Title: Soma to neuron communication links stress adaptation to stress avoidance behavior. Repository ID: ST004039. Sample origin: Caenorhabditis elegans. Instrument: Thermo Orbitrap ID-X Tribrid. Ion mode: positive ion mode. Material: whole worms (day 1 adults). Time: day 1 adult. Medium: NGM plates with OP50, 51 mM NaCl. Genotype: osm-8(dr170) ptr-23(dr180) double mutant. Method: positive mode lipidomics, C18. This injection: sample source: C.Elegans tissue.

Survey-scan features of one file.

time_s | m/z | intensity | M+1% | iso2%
209 | 716.449 | 8.3e5 | 48 | -
209 | 416.373 | 7.1e5 | - | -
209 | 434.347 | 6.3e5 | - | -
209 | 866.517 | 5.7e5 | - | -
209 | 425.775 | 5.0e5 | 30 | -
209 | 333.300 | 4.6e5 | 24 | 45
209 | 324.290 | 3.4e5 | - | -
209 | 885.531 | 3.3e5 | - | -
209 | 848.507 | 2.7e5 | 59 | -
209 | 265.252 | 2.5e5 | - | -
209 | 739.971 | 2.4e5 | 140 | -
209 | 367.284 | 2.2e5 | - | -
209 | 563.346 | 2.1e5 | - | -
209 | 475.374 | 2.0e5 | - | -
209 | 746.562 | 1.8e5 | - | -
209 | 379.321 | 1.7e5 | - | -
209 | 1323.804 | 1.7e5 | 95 | -
209 | 616.360 | 1.6e5 | - | -
209 | 458.384 | 1.4e5 | - | -
209 | 446.312 | 1.4e5 | - | -
211 | 548.371 | 1.2e6 | 30 | -
211 | 655.398 | 6.9e5 | 57 | -
211 | 710.439 | 6.2e5 | 36 | -
211 | 647.411 | 5.0e5 | - | -
211 | 900.523 | 4.8e5 | 48 | -
211 | 918.533 | 3.8e5 | 49 | -
211 | 934.528 | 3.5e5 | 43 | -
211 | 908.527 | 3.1e5 | - | -
211 | 746.979 | 3.1e5 | 115 | -
211 | 319.284 | 2.7e5 | - | -
211 | 531.661 | 2.5e5 | 116 | -
211 | 650.441 | 2.5e5 | - | -
211 | 772.454 | 2.0e5 | - | -
211 | 532.338 | 1.8e5 | - | -
211 | 920.548 | 1.7e5 | - | -
211 | 397.331 | 1.7e5 | - | -
211 | 554.704 | 1.6e5 | 114 | -
212 | 589.327 | 1.3e6 | 38 | -
212 | 439.389 | 9.6e5 | - | -
212 | 618.378 | 6.7e5 | 49 | -
212 | 415.320 | 3.6e5 | - | -
212 | 337.274 | 3.3e5 | - | -
212 | 288.253 | 3.2e5 | - | -
212 | 924.522 | 2.8e5 | 67 | -
212 | 748.454 | 2.4e5 | - | -
212 | 702.536 | 2.4e5 | - | -
212 | 855.521 | 1.9e5 | - | -
212 | 836.508 | 1.7e5 | - | -
212 | 760.475 | 1.6e5 | - | -
212 | 574.316 | 1.6e5 | - | -
212 | 354.300 | 1.5e5 | - | -
212 | 442.389 | 1.4e5 | - | -
214 | 796.987 | 7.1e5 | 80 | -
214 | 352.321 | 4.8e5 | - | -
214 | 311.294 | 4.0e5 | - | -
214 | 722.460 | 4.0e5 | - | -
214 | 666.434 | 3.9e5 | - | -
214 | 658.510 | 3.5e5 | 45 | -
214 | 867.521 | 2.8e5 | - | -
214 | 588.377 | 1.9e5 | - | -
214 | 398.363 | 1.7e5 | - | -
214 | 747.983 | 1.5e5 | - | -
215 | 650.403 | 9.5e5 | 40 | -
215 | 608.392 | 8.5e5 | 34 | -
215 | 712.414 | 7.6e5 | 54 | -
215 | 614.484 | 6.4e5 | 32 | -
215 | 884.528 | 5.9e5 | - | -
215 | 903.542 | 5.2e5 | - | -
215 | 888.523 | 4.0e5 | 45 | -
215 | 872.529 | 3.8e5 | 49 | -
215 | 786.470 | 3.3e5 | - | -
215 | 1423.820 | 3.0e5 | 91 | -
215 | 746.460 | 2.9e5 | - | -
215 | 446.347 | 2.8e5 | - | -
215 | 910.543 | 2.8e5 | 67 | -
215 | 926.538 | 2.8e5 | - | -
215 | 870.512 | 2.3e5 | - | -
215 | 724.437 | 2.0e5 | - | -
215 | 882.513 | 2.0e5 | 57 | -
215 | 928.554 | 2.0e5 | - | -
215 | 844.496 | 2.0e5 | - | -
215 | 788.470 | 1.9e5 | - | -
215 | 411.310 | 1.8e5 | - | -
215 | 852.502 | 1.7e5 | - | -
215 | 909.531 | 1.7e5 | - | -
215 | 694.405 | 1.6e5 | - | -
217 | 646.408 | 1.6e6 | - | -
217 | 664.419 | 1.2e6 | 35 | -
217 | 892.532 | 8.4e5 | 54 | -
217 | 570.458 | 7.6e5 | 32 | -
217 | 894.548 | 7.2e5 | 51 | -
217 | 842.517 | 3.6e5 | 54 | -
217 | 831.553 | 3.2e5 | 76 | -
217 | 846.512 | 3.1e5 | - | -
217 | 381.336 | 2.9e5 | - | -
217 | 824.507 | 2.6e5 | 53 | -
217 | 465.312 | 2.3e5 | - | -
217 | 407.352 | 1.8e5 | - | -
217 | 786.491 | 1.7e5 | - | -
217 | 674.402 | 1.5e5 | - | -
217 | 456.405 | 1.5e5 | - | -
218 | 447.310 | 1.2e6 | 31 | -
218 | 890.516 | 9.3e5 | - | -
218 | 312.362 | 8.7e5 | - | -
218 | 886.544 | 8.3e5 | 49 | -
218 | 604.361 | 5.7e5 | 37 | -
218 | 748.476 | 4.5e5 | 50 | -
218 | 337.310 | 2.1e5 | - | -
218 | 873.508 | 2.0e5 | - | -
218 | 792.482 | 1.8e5 | - | -
220 | 540.029 | 1.6e6 | 104 | -
220 | 690.434 | 1.4e6 | 41 | -
220 | 483.647 | 1.3e6 | 111 | -
220 | 868.533 | 1.3e6 | 51 | -
220 | 844.540 | 1.1e6 | 101 | -
220 | 563.364 | 9.5e5 | - | -
220 | 526.431 | 9.3e5 | 34 | -
220 | 874.522 | 8.5e5 | 72 | -
220 | 674.439 | 6.2e5 | - | -
220 | 724.455 | 5.4e5 | - | -
220 | 619.746 | 4.9e5 | 100 | -
220 | 929.115 | 4.0e5 | 111 | -
220 | 405.524 | 2.6e5 | - | -
220 | 810.491 | 2.5e5 | - | -
220 | 405.274 | 2.3e5 | - | -
220 | 465.061 | 2.2e5 | - | -
220 | 1451.934 | 1.8e5 | - | -
220 | 630.376 | 1.8e5 | - | -
220 | 848.529 | 1.7e5 | - | -
221 | 902.539 | 1.1e6 | - | -
221 | 812.507 | 5.0e5 | 51 | -
221 | 932.549 | 2.6e5 | 62 | -
221 | 860.528 | 2.5e5 | - | -
221 | 784.475 | 2.1e5 | - | -
221 | 918.569 | 1.9e5 | - | -
221 | 802.486 | 1.6e5 | - | -
221 | 706.428 | 1.6e5 | - | -
221 | 774.491 | 1.6e5 | - | -
221 | 363.238 | 1.6e5 | - | -
221 | 790.486 | 1.5e5 | - | -
221 | 930.537 | 1.4e5 | - | -
223 | 482.405 | 1.2e6 | 31 | -
223 | 850.523 | 8.6e5 | - | -
223 | 726.471 | 8.4e5 | 23 | -
223 | 351.289 | 6.7e5 | 34 | -
223 | 312.290 | 5.3e5 | - | -
223 | 891.520 | 5.0e5 | - | -
223 | 772.475 | 3.8e5 | - | -
223 | 833.537 | 2.9e5 | - | -
223 | 948.544 | 2.8e5 | 53 | -
223 | 854.517 | 2.7e5 | - | -
223 | 438.393 | 2.6e5 | - | -
223 | 744.481 | 2.5e5 | - | -
223 | 708.421 | 2.5e5 | - | -
223 | 736.455 | 2.4e5 | - | -
223 | 856.511 | 2.2e5 | - | -
223 | 742.465 | 2.1e5 | - | -
223 | 368.316 | 1.8e5 | - | -
223 | 891.543 | 1.5e5 | - | -
224 | 381.300 | 1.4e6 | 23 | -
224 | 459.332 | 1.4e6 | 38 | -
224 | 481.313 | 1.3e6 | 35 | -
224 | 738.426 | 9.4e5 | - | -
224 | 251.237 | 8.5e5 | 21 | -
224 | 659.287 | 7.5e5 | - | -
224 | 695.358 | 6.5e5 | 37 | -
224 | 904.554 | 5.1e5 | 60 | -
224 | 517.384 | 4.7e5 | - | -
224 | 888.558 | 3.8e5 | - | -
224 | 396.347 | 3.3e5 | - | -
224 | 828.502 | 3.0e5 | 53 | -
224 | 710.395 | 3.0e5 | - | -
224 | 756.481 | 2.8e5 | - | -
224 | 502.374 | 2.7e5 | - | -
224 | 546.436 | 2.0e5 | - | -
224 | 426.394 | 2.0e5 | - | -
226 | 438.379 | 9.5e5 | 24 | -
226 | 736.476 | 6.1e5 | - | -
226 | 622.409 | 5.4e5 | - | -
226 | 353.305 | 3.9e5 | - | -
226 | 636.425 | 3.2e5 | - | -
226 | 443.335 | 2.5e5 | - | -
226 | 728.450 | 2.2e5 | - | -
226 | 774.468 | 2.1e5 | 67 | -
226 | 914.539 | 1.9e5 | - | -
226 | 619.380 | 1.8e5 | - | -
226 | 588.377 | 1.4e5 | - | -
228 | 1448.925 | 1.6e6 | 70 | 34
228 | 558.353 | 1.1e6 | - | -
228 | 315.253 | 8.3e5 | - | -
228 | 321.242 | 7.6e5 | 21 | -
228 | 698.439 | 7.3e5 | 48 | -
228 | 492.368 | 6.6e5 | - | -
228 | 638.403 | 6.2e5 | - | -
228 | 283.263 | 5.4e5 | - | -
228 | 722.460 | 5.2e5 | - | -
228 | 320.258 | 4.6e5 | - | -
228 | 851.526 | 4.2e5 | - | -
228 | 469.292 | 3.4e5 | - | -
228 | 412.378 | 3.2e5 | - | -
228 | 800.486 | 2.5e5 | - | -
228 | 484.649 | 2.2e5 | - | -
228 | 860.490 | 1.6e5 | - | -
228 | 694.429 | 1.6e5 | - | -
228 | 482.420 | 1.5e5 | - | -
228 | 768.480 | 1.4e5 | - | -
229 | 427.264 | 6.4e5 | 66 | -
229 | 394.353 | 5.9e5 | - | -
229 | 818.497 | 5.8e5 | 49 | -
229 | 377.326 | 4.6e5 | - | -
229 | 592.360 | 3.1e5 | - | -
229 | 890.539 | 3.0e5 | - | -
229 | 750.471 | 2.9e5 | - | -
229 | 356.352 | 2.7e5 | - | -
229 | 716.551 | 2.5e5 | - | -
229 | 738.470 | 2.5e5 | - | -
229 | 818.518 | 1.6e5 | - | -
229 | 912.558 | 1.4e5 | - | -
229 | 806.518 | 1.4e5 | - | -
231 | 428.373 | 1.1e6 | 23 | -
231 | 688.455 | 7.9e5 | 49 | -
231 | 876.539 | 6.5e5 | 56 | -
231 | 644.392 | 5.7e5 | 33 | -
231 | 338.342 | 4.6e5 | - | -
231 | 826.523 | 4.2e5 | - | -
231 | 916.554 | 4.1e5 | - | -
231 | 415.320 | 3.5e5 | - | -
231 | 370.254 | 2.4e5 | - | -
231 | 706.466 | 2.2e5 | - | -
231 | 682.435 | 2.1e5 | 116 | -
231 | 788.507 | 2.1e5 | 53 | -
231 | 357.247 | 2.1e5 | - | -
231 | 656.391 | 2.0e5 | - | -
231 | 608.355 | 1.5e5 | - | -
231 | 817.505 | 1.4e5 | - | -
232 | 856.533 | 9.3e5 | 43 | -
232 | 712.455 | 9.3e5 | 47 | -
232 | 838.523 | 6.0e5 | 55 | -
232 | 704.449 | 5.8e5 | 39 | -
232 | 407.255 | 5.3e5 | - | -
232 | 730.465 | 4.5e5 | - | -
232 | 354.337 | 4.0e5 | - | -
232 | 672.525 | 3.3e5 | - | -
232 | 692.449 | 3.3e5 | - | -
232 | 800.507 | 3.0e5 | - | -
232 | 881.560 | 2.8e5 | 91 | -
232 | 594.376 | 2.5e5 | - | -
232 | 299.258 | 2.3e5 | - | -
232 | 874.544 | 2.3e5 | 79 | -
232 | 898.544 | 2.0e5 | - | -
232 | 690.470 | 1.9e5 | - | -
232 | 423.383 | 1.8e5 | - | -
232 | 862.544 | 1.8e5 | - | -
234 | 660.423 | 8.7e5 | 34 | -
234 | 535.344 | 5.2e5 | - | -
234 | 796.987 | 3.9e5 | 89 | -
234 | 650.439 | 3.8e5 | - | -
234 | 333.300 | 3.7e5 | - | -
234 | 896.563 | 3.3e5 | 57 | -
234 | 626.053 | 2.7e5 | 146 | -
234 | 1023.149 | 2.7e5 | 71 | -
234 | 675.443 | 2.3e5 | - | -
234 | 973.142 | 2.2e5 | 95 | -
234 | 454.389 | 2.1e5 | - | -
234 | 592.715 | 1.9e5 | 136 | -
234 | 690.395 | 1.7e5 | - | -
235 | 444.405 | 1.0e6 | 31 | -
235 | 628.499 | 4.6e5 | 34 | -
235 | 938.577 | 4.4e5 | 115 | -
235 | 1070.684 | 3.8e5 | - | -
235 | 794.497 | 3.8e5 | 59 | -
235 | 917.558 | 2.3e5 | - | -
235 | 816.501 | 2.3e5 | - | -
235 | 415.211 | 1.5e5 | - | -
237 | 854.003 | 5.0e5 | 89 | -
237 | 858.549 | 4.9e5 | 50 | -
237 | 888.563 | 4.7e5 | 88 | -
237 | 803.995 | 3.3e5 | 123 | -
237 | 900.559 | 2.9e5 | 56 | -
237 | 536.107 | 2.5e5 | - | -
237 | 569.671 | 2.2e5 | 104 | -
237 | 649.766 | 1.5e5 | - | -
238 | 714.471 | 7.9e5 | 32 | -
238 | 658.091 | 6.6e5 | - | -
238 | 584.473 | 6.4e5 | 34 | -
238 | 828.538 | 6.1e5 | 56 | -
238 | 986.131 | 5.1e5 | 126 | -
238 | 658.426 | 3.9e5 | - | -
238 | 493.820 | 3.4e5 | - | -
238 | 832.512 | 3.3e5 | 54 | -
238 | 714.139 | 3.3e5 | - | -
238 | 1071.207 | 2.6e5 | - | -
238 | 256.263 | 2.4e5 | - | -
238 | 764.486 | 2.3e5 | - | -
238 | 714.808 | 2.3e5 | - | -
238 | 782.497 | 2.2e5 | - | -
238 | 882.548 | 2.0e5 | 58 | -
240 | 676.418 | 8.6e5 | 40 | -
240 | 678.435 | 5.5e5 | 38 | -
240 | 592.397 | 3.4e5 | - | -
240 | 554.176 | 2.6e5 | - | -
240 | 762.491 | 2.6e5 | - | -
240 | 821.516 | 2.4e5 | - | -
240 | 827.526 | 2.4e5 | - | -
240 | 889.565 | 2.3e5 | - | -
240 | 776.507 | 2.0e5 | - | -
240 | 371.101 | 2.0e5 | - | -
240 | 387.310 | 1.8e5 | - | -
240 | 834.549 | 1.8e5 | - | -
240 | 649.097 | 1.4e5 | - | -
241 | 540.447 | 7.6e5 | 30 | -
241 | 832.534 | 5.6e5 | - | -
241 | 622.408 | 5.2e5 | 42 | -
241 | 855.557 | 5.1e5 | - | -
241 | 508.339 | 3.8e5 | - | -
241 | 632.392 | 3.7e5 | 41 | -
241 | 427.303 | 2.0e5 | - | -
241 | 790.522 | 2.0e5 | 54 | -
241 | 326.305 | 1.5e5 | - | -
243 | 550.387 | 1.0e6 | 34 | -
243 | 452.314 | 5.5e5 | - | -
243 | 353.341 | 5.4e5 | 25 | -
243 | 568.363 | 2.5e5 | - | -
244 | 870.549 | 1.7e6 | 56 | -
244 | 726.470 | 1.5e6 | 43 | -
244 | 852.538 | 1.5e6 | 54 | -
244 | 496.421 | 9.3e5 | 29 | -
244 | 634.422 | 9.2e5 | 160 | -
244 | 814.523 | 7.1e5 | 48 | -
244 | 878.554 | 3.9e5 | 65 | -
244 | 476.068 | 3.8e5 | 69 | -
244 | 566.345 | 2.1e5 | - | -
244 | 890.574 | 1.9e5 | - | -
244 | 778.523 | 1.5e5 | - | -
246 | 951.129 | 1.6e6 | 108 | -
246 | 448.363 | 1.5e6 | 23 | -
246 | 331.206 | 1.4e6 | 28 | -
246 | 559.395 | 1.4e6 | 31 | -
246 | 453.318 | 1.3e6 | 21 | -
246 | 413.326 | 1.1e6 | - | -
246 | 431.337 | 7.4e5 | - | -
246 | 588.447 | 7.2e5 | - | -
246 | 501.342 | 7.0e5 | - | -
246 | 1069.681 | 6.4e5 | 65 | 50
246 | 441.321 | 5.7e5 | - | -
246 | 830.518 | 5.6e5 | 56 | -
246 | 476.394 | 5.1e5 | - | -
246 | 535.344 | 4.6e5 | 65 | -
246 | 454.330 | 3.9e5 | - | -
246 | 820.512 | 3.7e5 | - | -
246 | 544.384 | 3.6e5 | - | -
246 | 816.539 | 3.6e5 | 54 | -
246 | 476.319 | 3.6e5 | - | -
246 | 384.347 | 3.5e5 | - | -
246 | 434.032 | 3.1e5 | - | -
246 | 440.410 | 2.5e5 | - | -
246 | 381.300 | 2.4e5 | - | -
246 | 770.496 | 2.4e5 | 60 | -
246 | 808.512 | 2.0e5 | 50 | -
246 | 602.462 | 1.7e5 | - | -
246 | 898.578 | 1.6e5 | - | -
246 | 474.379 | 1.4e5 | - | -
247 | 578.039 | 1.4e6 | 114 | -
247 | 868.060 | 7.1e5 | - | -
247 | 872.563 | 6.4e5 | 59 | -
247 | 433.781 | 3.5e5 | - | -
247 | 580.360 | 2.3e5 | - | -
247 | 442.389 | 2.1e5 | - | -
247 | 790.501 | 1.9e5 | - | -
249 | 676.455 | 9.2e5 | 41 | -
249 | 452.394 | 8.8e5 | 24 | -
249 | 728.486 | 7.3e5 | 39 | -
249 | 567.364 | 3.7e5 | 84 | -
249 | 457.350 | 2.0e5 | - | -
249 | 722.436 | 1.9e5 | - | -
249 | 1023.150 | 1.8e5 | - | -
250 | 840.517 | 1.6e6 | 54 | -
250 | 900.534 | 1.1e6 | 50 | -
250 | 1133.720 | 6.3e5 | 55 | -
250 | 450.771 | 5.1e5 | 51 | -
250 | 843.535 | 3.4e5 | - | -
250 | 738.470 | 2.8e5 | 59 | -
250 | 776.828 | 2.0e5 | 101 | -
250 | 658.408 | 2.0e5 | - | -
250 | 682.770 | 1.6e5 | - | -
250 | 802.501 | 1.4e5 | - | -
252 | 846.549 | 6.5e5 | 57 | 22
252 | 388.342 | 3.4e5 | - | -
252 | 509.344 | 3.3e5 | - | -
252 | 720.446 | 2.9e5 | 88 | -
252 | 504.389 | 2.6e5 | - | -
252 | 880.508 | 2.5e5 | - | -
252 | 750.491 | 2.4e5 | - | -
252 | 862.504 | 2.2e5 | 43 | -
252 | 906.570 | 1.7e5 | - | -
253 | 408.368 | 5.0e5 | - | -
253 | 860.564 | 4.3e5 | 45 | -
253 | 391.342 | 2.7e5 | - | -
253 | 743.824 | 1.7e5 | - | -
255 | 606.412 | 2.7e5 | - | -
